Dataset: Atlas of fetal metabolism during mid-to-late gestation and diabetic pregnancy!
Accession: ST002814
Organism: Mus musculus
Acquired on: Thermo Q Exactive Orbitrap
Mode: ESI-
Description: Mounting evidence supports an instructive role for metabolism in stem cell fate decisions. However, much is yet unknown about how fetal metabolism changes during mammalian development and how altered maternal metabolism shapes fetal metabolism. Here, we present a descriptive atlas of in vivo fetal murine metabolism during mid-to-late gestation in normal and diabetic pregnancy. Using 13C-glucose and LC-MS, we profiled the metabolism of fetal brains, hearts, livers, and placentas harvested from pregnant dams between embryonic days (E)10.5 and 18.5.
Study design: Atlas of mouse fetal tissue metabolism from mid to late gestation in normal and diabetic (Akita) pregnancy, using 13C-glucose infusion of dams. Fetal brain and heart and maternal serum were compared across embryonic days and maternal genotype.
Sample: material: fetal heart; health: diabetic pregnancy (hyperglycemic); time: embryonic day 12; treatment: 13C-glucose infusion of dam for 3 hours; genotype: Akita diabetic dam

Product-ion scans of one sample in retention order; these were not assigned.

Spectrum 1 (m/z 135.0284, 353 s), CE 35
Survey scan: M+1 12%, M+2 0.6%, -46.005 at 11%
59.0124 (37), 71.0124 (28), 72.9916 (127), 75.0072 (999), 76.0106 (52), 89.0230 (36), 90.9699 (12), 109.9406 (29), 117.0178 (95), 135.0283 (717)

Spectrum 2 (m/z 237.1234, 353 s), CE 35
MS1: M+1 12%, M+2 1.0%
59.0122 (14), 87.0073 (11), 87.9245 (10), 114.0548 (53), 137.0703 (15), 166.0297 (14), 166.0529 (512), 193.1332 (167), 237.1235 (999)

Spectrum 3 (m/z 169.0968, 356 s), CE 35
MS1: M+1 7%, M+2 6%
51.9166 (21), 71.0122 (83), 125.0593 (52), 125.0952 (30), 126.0020 (25), 142.1225 (24), 150.9881 (30), 169.0968 (999)

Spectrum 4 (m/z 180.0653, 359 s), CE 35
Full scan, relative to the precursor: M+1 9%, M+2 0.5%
72.0076 (320), 74.0231 (22), 93.0330 (244), 106.0405 (17), 107.0484 (23), 108.0199 (24), 119.0487 (551), 120.0519 (21), 134.0595 (25), 135.0432 (17), 136.0469 (40), 136.0753 (15), 162.0548 (16), 162.9787 (11), 163.0386 (999), 163.0925 (16), 164.0420 (35), 180.0652 (875)

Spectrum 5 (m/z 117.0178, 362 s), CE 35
59.0123 (280), 60.9917 (727), 71.0486 (114), 72.9681 (192), 73.0280 (999), 112.0925 (126), 117.0178 (280)

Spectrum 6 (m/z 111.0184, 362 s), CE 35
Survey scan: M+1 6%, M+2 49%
52.4103 (114), 87.2126 (133), 101.2024 (135), 107.8441 (157), 111.0183 (999)

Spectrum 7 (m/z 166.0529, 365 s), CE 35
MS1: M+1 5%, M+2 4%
68.9942 (49), 79.9558 (376), 79.9758 (7), 80.9636 (29), 124.0060 (20), 166.0528 (999)

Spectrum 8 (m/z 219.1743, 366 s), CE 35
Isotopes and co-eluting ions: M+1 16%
60.9916 (35), 99.0434 (5), 135.0283 (10), 219.1743 (999)

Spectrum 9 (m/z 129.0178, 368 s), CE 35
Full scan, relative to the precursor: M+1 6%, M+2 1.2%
56.0196 (35), 57.0331 (270), 58.0285 (40), 58.9924 (974), 67.0174 (623), 68.9943 (999), 69.0331 (37), 80.0269 (30), 85.0279 (479), 85.0640 (39), 111.0438 (77), 129.0174 (111)

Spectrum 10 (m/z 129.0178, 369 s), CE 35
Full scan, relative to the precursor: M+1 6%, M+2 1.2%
65.9700 (63), 70.0285 (237), 72.9917 (185), 77.0243 (63), 86.0231 (111), 87.0439 (235), 88.0389 (999), 113.0231 (110), 114.0182 (688)

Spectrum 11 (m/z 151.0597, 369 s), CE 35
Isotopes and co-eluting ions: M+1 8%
71.0125 (293), 72.0155 (223), 78.9576 (232), 90.0265 (236), 102.0263 (270), 122.0357 (999), 135.0752 (192)

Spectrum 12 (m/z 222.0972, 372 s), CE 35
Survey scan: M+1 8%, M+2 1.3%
57.0332 (89), 59.0124 (104), 59.9838 (110), 60.9916 (999), 71.0124 (117), 73.0280 (397), 83.0122 (41), 86.0599 (12), 87.0072 (71), 101.0228 (316), 130.0493 (112)

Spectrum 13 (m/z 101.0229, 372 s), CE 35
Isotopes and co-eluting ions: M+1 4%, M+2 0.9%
56.9944 (999), 57.0331 (79), 60.9916 (555), 71.0121 (57), 73.0279 (53), 83.0123 (58), 99.0409 (70), 101.0229 (39)

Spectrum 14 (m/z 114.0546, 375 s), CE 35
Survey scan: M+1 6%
66.0334 (18), 68.9941 (10), 71.0123 (74), 71.0488 (7), 86.0231 (11), 112.0394 (5), 114.0545 (999)

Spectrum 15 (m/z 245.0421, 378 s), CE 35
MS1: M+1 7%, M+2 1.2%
60.9916 (21), 78.9575 (324), 96.9680 (23), 129.1016 (11), 152.9482 (10), 152.9690 (11), 152.9944 (999), 153.0477 (15), 171.0049 (496), 245.0422 (445)

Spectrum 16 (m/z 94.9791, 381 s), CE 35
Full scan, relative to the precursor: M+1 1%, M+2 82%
76.9685 (999), 77.9681 (10), 94.9791 (775)

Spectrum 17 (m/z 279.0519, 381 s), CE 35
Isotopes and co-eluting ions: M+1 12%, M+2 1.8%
53.0257 (11), 58.0283 (22), 61.0087 (100), 61.9388 (11), 68.8904 (11), 75.0071 (13), 99.0072 (605), 101.0036 (120), 134.9076 (12), 135.0281 (53), 137.8272 (14), 143.0142 (40), 156.9294 (14), 161.0247 (610), 164.0791 (13), 188.1416 (14), 201.0201 (25), 219.0314 (31), 279.0520 (999)

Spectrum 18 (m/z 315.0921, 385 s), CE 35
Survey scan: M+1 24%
59.0124 (13), 72.9915 (13), 75.0072 (152), 89.0228 (36), 117.0176 (22), 134.9838 (16), 135.0284 (999), 135.0671 (15), 179.0545 (13)

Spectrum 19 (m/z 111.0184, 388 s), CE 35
51.7739 (64), 54.6615 (68), 59.2289 (64), 80.9636 (999), 109.2019 (81), 111.0185 (427)

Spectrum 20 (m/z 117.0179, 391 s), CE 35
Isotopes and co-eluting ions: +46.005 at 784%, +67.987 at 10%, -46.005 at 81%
55.8968 (73), 59.0124 (103), 60.9916 (393), 71.0125 (91), 72.0076 (127), 72.9682 (300), 73.0281 (999), 74.0234 (537), 117.0181 (224)

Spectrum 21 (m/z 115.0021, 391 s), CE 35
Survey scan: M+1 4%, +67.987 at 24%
59.0124 (14), 65.9231 (11), 68.9940 (28), 71.0123 (999), 71.0487 (38), 72.0155 (20), 98.8808 (11), 115.0020 (104)

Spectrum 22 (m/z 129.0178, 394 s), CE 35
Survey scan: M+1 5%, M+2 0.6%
57.0331 (198), 58.9924 (154), 67.0174 (476), 68.9942 (143), 71.0126 (35), 83.0124 (19), 85.0047 (10), 85.0280 (999), 85.0498 (24), 87.9762 (11), 93.1224 (12), 129.0175 (171)

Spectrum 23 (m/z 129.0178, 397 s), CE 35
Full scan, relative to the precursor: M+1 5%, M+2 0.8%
55.9518 (185), 70.0558 (379), 73.0279 (295), 74.0232 (885), 85.0283 (250), 85.0644 (283), 87.0436 (999), 87.0547 (791), 110.8872 (231)

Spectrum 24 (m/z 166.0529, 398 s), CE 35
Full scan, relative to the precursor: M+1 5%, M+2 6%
68.9942 (87), 75.0071 (13), 76.0105 (11), 77.0142 (6), 79.9558 (355), 80.9636 (31), 124.0137 (22), 148.0322 (5), 166.0529 (999)

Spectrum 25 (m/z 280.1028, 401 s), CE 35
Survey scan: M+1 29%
58.0284 (54), 59.0124 (58), 66.0334 (66), 70.0283 (27), 71.0124 (51), 72.0076 (556), 72.0439 (25), 73.0280 (35), 80.0491 (27), 82.0283 (28), 83.0485 (13), 84.0439 (126), 85.0279 (20), 86.0232 (71), 88.0389 (13), 89.0229 (59), 96.0440 (61), 98.0231 (16), 98.0596 (189), 101.0227 (17), 110.0597 (45), 112.0388 (61), 114.0544 (31), 116.0338 (374), 116.0697 (45), 118.0494 (97), 122.0597 (13), 128.0338 (171), 128.0701 (90), 138.0549 (11), 140.0700 (32), 160.0095 (13), 160.0386 (19), 160.0601 (999), 160.0885 (11), 160.1169 (15)

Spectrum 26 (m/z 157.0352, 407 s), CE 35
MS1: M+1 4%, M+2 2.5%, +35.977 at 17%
71.0236 (123), 72.0075 (39), 85.0391 (100), 90.9701 (56), 96.9678 (49), 97.0028 (999), 112.0368 (47), 113.0591 (242), 114.0294 (879), 118.0494 (51), 128.1448 (34), 129.9980 (42), 157.0363 (64)

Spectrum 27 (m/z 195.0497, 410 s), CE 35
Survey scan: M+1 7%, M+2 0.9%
57.0331 (26), 59.0124 (116), 71.0124 (82), 72.9916 (79), 75.0072 (999), 85.0279 (49), 87.0072 (113), 89.0229 (176), 99.0071 (46), 101.0231 (28), 111.0076 (32), 113.0229 (17), 129.0177 (217), 131.0338 (14), 141.0178 (37), 159.0285 (52), 160.8402 (38), 177.0390 (273), 178.0421 (10), 195.0497 (762)

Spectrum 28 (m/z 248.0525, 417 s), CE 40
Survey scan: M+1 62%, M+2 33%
59.0123 (69), 60.0158 (21), 61.0189 (20), 61.9869 (113), 71.0123 (34), 72.9917 (14), 79.9558 (48), 89.0229 (52), 91.0297 (25), 101.0227 (107), 102.0262 (51), 104.0329 (48), 119.0336 (75), 120.0366 (18), 122.0435 (44), 124.0058 (999), 166.0531 (37), 184.0005 (54), 196.0636 (36)

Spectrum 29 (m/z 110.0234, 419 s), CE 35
50.8153 (577), 60.6084 (850), 67.2888 (683), 77.2697 (700), 79.9558 (999)

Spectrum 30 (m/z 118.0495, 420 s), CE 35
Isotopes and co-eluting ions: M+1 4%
59.0123 (48), 71.0123 (57), 72.0076 (990), 72.9918 (12), 73.0111 (14), 74.0232 (999), 75.0266 (14), 118.0494 (395)

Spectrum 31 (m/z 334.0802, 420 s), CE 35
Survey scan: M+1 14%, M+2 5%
79.9558 (45), 123.9709 (17), 124.0058 (999), 124.0461 (14)

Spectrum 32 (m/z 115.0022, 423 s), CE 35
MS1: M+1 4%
68.9943 (11), 71.0123 (999), 71.0486 (11), 72.0158 (21), 115.0021 (95)

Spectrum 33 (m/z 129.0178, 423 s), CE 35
57.0331 (94), 58.9924 (999), 67.0175 (195), 68.9942 (834), 71.0124 (97), 73.0279 (60), 82.0944 (35), 84.0438 (58), 85.0279 (800), 88.0388 (177), 129.0174 (155)

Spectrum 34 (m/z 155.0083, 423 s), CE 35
68.0127 (815), 111.0185 (324), 111.0433 (65), 112.0029 (70), 155.0085 (999)

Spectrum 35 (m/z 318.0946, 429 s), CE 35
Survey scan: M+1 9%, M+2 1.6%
60.9916 (237), 78.9575 (478), 96.9680 (99), 122.9837 (40), 124.9993 (341), 151.0149 (15), 152.9944 (251), 167.0101 (40), 170.9803 (12), 171.0049 (999), 171.0662 (14), 181.0256 (58), 182.0573 (123), 197.0207 (254), 226.0476 (84), 256.0951 (28)

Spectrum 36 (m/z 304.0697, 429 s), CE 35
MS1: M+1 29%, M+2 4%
79.9558 (61), 123.9698 (17), 124.0058 (999), 124.0467 (11)

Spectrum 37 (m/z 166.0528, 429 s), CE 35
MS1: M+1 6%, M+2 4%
68.9942 (123), 74.0223 (11), 79.9558 (354), 79.9768 (6), 80.9636 (31), 118.0395 (9), 122.0311 (8), 126.0015 (17), 166.0529 (999)

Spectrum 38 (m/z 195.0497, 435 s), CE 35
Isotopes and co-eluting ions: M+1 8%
57.0332 (21), 59.0124 (74), 68.9965 (11), 71.0123 (85), 71.0158 (11), 72.9915 (61), 75.0072 (999), 85.0279 (51), 87.0073 (128), 89.0229 (127), 99.0072 (70), 101.0228 (26), 107.0487 (25), 111.0073 (35), 129.0177 (316), 130.0202 (10), 141.0179 (29), 159.0283 (69), 177.0390 (181), 195.0497 (674)

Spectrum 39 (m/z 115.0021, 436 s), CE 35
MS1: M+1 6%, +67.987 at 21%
59.0122 (97), 60.0432 (66), 60.9916 (353), 63.9407 (75), 70.0384 (84), 71.0488 (75), 72.0076 (976), 72.9685 (118), 73.0279 (938), 74.0231 (999), 86.1007 (84), 89.0413 (453), 99.0073 (117)

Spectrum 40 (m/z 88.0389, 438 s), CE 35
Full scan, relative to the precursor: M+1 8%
59.0125 (7), 71.0124 (11), 88.0389 (999)
